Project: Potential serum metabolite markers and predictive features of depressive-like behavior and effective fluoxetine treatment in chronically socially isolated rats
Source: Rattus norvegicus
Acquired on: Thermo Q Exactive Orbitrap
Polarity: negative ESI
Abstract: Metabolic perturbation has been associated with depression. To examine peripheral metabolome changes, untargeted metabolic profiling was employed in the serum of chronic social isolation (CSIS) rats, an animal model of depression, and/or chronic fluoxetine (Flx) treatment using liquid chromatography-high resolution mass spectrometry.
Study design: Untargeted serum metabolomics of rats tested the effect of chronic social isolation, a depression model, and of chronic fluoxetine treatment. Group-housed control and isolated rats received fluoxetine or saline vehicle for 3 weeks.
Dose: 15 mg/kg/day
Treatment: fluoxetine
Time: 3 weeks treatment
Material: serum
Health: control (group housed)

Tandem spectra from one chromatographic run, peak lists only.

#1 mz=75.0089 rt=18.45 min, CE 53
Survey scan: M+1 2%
#Peak m/z	I
65.0171	11
69.5875	11
72.0490	10
75.0089	100

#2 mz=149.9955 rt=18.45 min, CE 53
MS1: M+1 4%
#Peak m/z	I
66.1064	82
70.4428	85
73.6523	84
85.3944	86
88.6091	90
110.5623	80
128.4925	100
138.6716	83
139.1434	83
148.4181	80

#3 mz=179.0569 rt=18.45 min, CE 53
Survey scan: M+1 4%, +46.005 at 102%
#Peak m/z	I
51.3442	57
57.9755	100
58.7857	56
73.3567	51
77.8318	65
80.8014	54
82.7735	52
89.1650	49
93.5931	65
109.5822	65
156.4284	56

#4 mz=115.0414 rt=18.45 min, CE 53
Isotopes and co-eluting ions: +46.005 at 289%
#Peak m/z	I
50.4445	73
88.5343	94
99.1349	100
102.1004	87

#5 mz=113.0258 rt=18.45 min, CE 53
#Peak m/z	I
51.2784	15
53.0662	15
60.4663	14
63.5908	12
68.9956	100
71.0816	15
88.5023	16

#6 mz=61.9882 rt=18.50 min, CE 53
#Peak m/z	I
61.9883	100

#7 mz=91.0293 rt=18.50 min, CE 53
#Peak m/z	I
51.8083	21
57.6789	21
74.5526	20
91.0296	100

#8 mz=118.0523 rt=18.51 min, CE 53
#Peak m/z	I
79.7333	100
80.5844	95

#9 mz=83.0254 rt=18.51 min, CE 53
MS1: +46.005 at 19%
#Peak m/z	I
54.9843	50
62.4865	54
71.2067	49
76.4941	59
78.3566	54
83.0257	100

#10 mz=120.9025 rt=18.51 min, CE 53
#Peak m/z	I
62.0945	100
91.9766	93
106.8562	99

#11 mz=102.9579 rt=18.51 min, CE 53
#Peak m/z	I
57.0345	33
59.0136	100
68.9137	29
73.0296	61

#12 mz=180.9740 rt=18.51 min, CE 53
#Peak m/z	I
50.4109	85
53.4808	72
59.6217	71
68.6147	85
96.9069	100

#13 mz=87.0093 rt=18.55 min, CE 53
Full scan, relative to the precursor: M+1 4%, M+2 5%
#Peak m/z	I
54.1008	20
55.4448	19
57.2833	21
60.1683	25
68.8049	21
87.0095	100

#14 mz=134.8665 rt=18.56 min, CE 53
#Peak m/z	I
59.4635	15
65.1722	16
70.1812	16
78.5233	17
91.9735	22
92.7717	17
134.8670	100

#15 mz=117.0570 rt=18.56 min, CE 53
#Peak m/z	I
57.9525	26
99.9268	100
117.0573	45

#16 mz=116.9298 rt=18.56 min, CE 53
#Peak m/z	I
61.9832	39
71.0503	56
73.0295	49
99.9269	67
116.9299	100

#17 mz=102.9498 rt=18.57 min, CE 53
#Peak m/z	I
57.0344	57
59.0137	100
71.0864	27
73.0299	58

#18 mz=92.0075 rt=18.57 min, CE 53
#Peak m/z	I
51.4711	84
76.4280	88
77.2623	90
78.3797	95
83.7823	100

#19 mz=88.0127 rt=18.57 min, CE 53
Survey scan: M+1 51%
#Peak m/z	I
51.6792	95
53.7133	89
57.6027	89
59.1515	93
60.6943	94
61.6995	86
66.2420	94
73.6590	94
85.9741	100

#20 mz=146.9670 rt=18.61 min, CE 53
#Peak m/z	I
61.9882	100
89.0249	7
102.9499	6

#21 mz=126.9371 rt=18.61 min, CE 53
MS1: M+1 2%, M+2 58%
#Peak m/z	I
51.1768	35
59.5584	34
59.6370	36
82.9467	100
94.7742	44

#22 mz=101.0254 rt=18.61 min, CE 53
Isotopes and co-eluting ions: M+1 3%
#Peak m/z	I
55.3763	38
55.7728	39
59.0139	55
66.6293	39
67.7767	39
69.9637	39
73.0297	100

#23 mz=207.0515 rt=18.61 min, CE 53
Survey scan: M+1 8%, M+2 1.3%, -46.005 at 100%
#Peak m/z	I
53.0861	67
63.0608	77
70.8404	73
104.7400	100
137.5981	100
161.0470	96
200.9409	96

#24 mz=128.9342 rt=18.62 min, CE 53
#Peak m/z	I
50.4853	55
51.7575	56
52.5021	61
63.3983	55
66.6260	72
81.6105	60
84.0232	66
84.9437	100
87.7066	65

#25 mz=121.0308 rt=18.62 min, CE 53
#Peak m/z	I
55.3959	15
58.7910	19
74.3192	19
86.4543	18
102.1826	18
113.9884	18
121.0308	100

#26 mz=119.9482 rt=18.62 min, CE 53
#Peak m/z	I
61.9882	100
68.0857	14
71.0955	15
112.1424	15

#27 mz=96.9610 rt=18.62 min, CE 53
#Peak m/z	I
78.9592	50
79.9579	26
80.8793	9
91.9752	11
96.9610	100

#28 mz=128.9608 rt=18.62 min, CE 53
#Peak m/z	I
61.9456	44
66.9337	46
84.9437	100

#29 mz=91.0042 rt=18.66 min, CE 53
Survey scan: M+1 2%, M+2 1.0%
#Peak m/z	I
50.3262	72
50.8819	74
51.4971	75
54.3589	100
58.7311	85

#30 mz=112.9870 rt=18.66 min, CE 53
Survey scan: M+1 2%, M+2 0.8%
#Peak m/z	I
53.5439	11
68.5593	9
68.9959	100
108.0822	12
108.8579	11
